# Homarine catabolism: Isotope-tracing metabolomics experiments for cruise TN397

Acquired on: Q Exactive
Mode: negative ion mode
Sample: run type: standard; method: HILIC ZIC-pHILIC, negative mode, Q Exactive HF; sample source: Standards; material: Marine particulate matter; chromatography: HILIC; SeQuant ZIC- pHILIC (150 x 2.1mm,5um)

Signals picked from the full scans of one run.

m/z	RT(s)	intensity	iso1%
123.038	858	4.7e4	-
152.082	858	3.6e4	-
61.027	859	1.1e5	-
112.051	859	5.8e4	-
109.941	859	5.2e4	-
164.065	859	5.1e4	-
94.963	859	5.0e4	-
226.880	859	3.8e4	-
94.029	860	2.1e5	-
190.974	860	1.4e5	-
214.080	860	9.0e4	-
109.003	860	5.1e4	-
100.039	861	1.6e5	-
135.970	861	5.1e4	-
206.952	862	1.2e5	-
182.047	862	4.7e4	-
112.984	862	4.5e4	-
96.969	863	4.6e5	-
205.159	863	6.6e4	-
191.975	863	6.5e4	-
157.011	863	5.5e4	-
222.930	863	3.6e4	-
61.002	864	1.8e5	-
211.074	865	5.8e4	-
423.030	865	4.8e4	-
112.003	865	3.7e4	-
115.003	866	4.8e4	-
169.098	866	3.6e4	-
150.959	866	3.6e4	-
109.051	867	4.3e4	-
223.074	869	4.8e4	-
192.972	870	6.6e4	-
149.082	870	5.0e4	-
174.974	870	3.9e4	-
213.089	870	8.8e4	-
141.066	870	6.5e4	-
144.019	870	4.4e4	-
93.020	871	5.1e4	-
171.138	871	4.5e4	-
119.048	873	6.1e4	-
